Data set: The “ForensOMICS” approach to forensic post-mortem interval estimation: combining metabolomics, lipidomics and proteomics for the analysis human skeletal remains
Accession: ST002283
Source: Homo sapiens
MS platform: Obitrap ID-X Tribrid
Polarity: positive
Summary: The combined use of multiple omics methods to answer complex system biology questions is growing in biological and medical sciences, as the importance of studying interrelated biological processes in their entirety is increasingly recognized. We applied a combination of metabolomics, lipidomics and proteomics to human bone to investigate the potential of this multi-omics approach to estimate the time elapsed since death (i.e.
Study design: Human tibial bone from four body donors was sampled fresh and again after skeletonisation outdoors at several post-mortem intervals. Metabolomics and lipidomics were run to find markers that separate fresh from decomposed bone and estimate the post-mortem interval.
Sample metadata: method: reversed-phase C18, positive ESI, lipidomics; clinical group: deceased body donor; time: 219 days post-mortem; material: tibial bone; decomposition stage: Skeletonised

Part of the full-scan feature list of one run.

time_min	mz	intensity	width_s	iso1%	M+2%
10.20	710.6680	3.0e5	6	-	-
10.20	684.6284	2.9e5	8	-	-
10.20	968.1684	2.4e5	18	-	-
10.21	658.6128	7.7e5	4	48	-
10.21	688.6235	3.5e5	4	46	-
10.21	844.5877	3.0e5	8	-	-
10.21	568.4436	2.1e5	10	-	-
10.22	554.0609	3.0e5	8	-	-
10.22	720.6497	2.3e5	4	-	-
10.22	651.7919	2.2e5	12	-	-
10.22	874.6509	2.2e5	10	62	-
10.22	967.6666	1.9e5	4	-	-
10.23	1009.3115	4.3e5	5	70	51
10.23	1008.3099	4.1e5	5	-	-
10.23	888.7663	2.9e5	15	-	-
10.23	856.7250	2.7e5	4	57	-
10.23	779.0507	2.1e5	7	-	-
10.23	672.6287	1.9e5	6	-	-
10.24	914.7815	2.7e5	14	-	-
10.24	603.6203	2.4e5	5	-	-
10.27	646.6129	3.5e5	5	51	-
10.30	771.5979	2.4e5	6	-	-
10.33	924.7453	4.4e5	5	76	49
10.34	861.6745	5.7e5	10	46	15
10.34	752.7150	2.0e5	5	65	-
10.35	620.5793	2.1e5	6	-	-
10.39	855.7239	2.5e5	5	76	-
10.40	873.7359	3.2e5	6	79	-
10.41	825.5868	9.0e5	5	51	-
10.41	891.7455	6.5e5	5	-	-
10.41	714.7350	5.9e5	5	56	-
10.41	691.6588	5.4e5	3	46	-
10.41	785.6251	5.2e5	5	42	-
10.41	913.7267	2.6e5	5	64	-
10.41	582.5622	2.3e5	6	50	-
10.41	664.6615	1.9e5	10	-	-
10.42	638.6462	5.1e5	5	-	-
10.42	698.6443	2.8e5	5	46	-
10.42	829.7084	8.4e5	5	62	24
10.42	682.6722	6.6e5	5	46	-
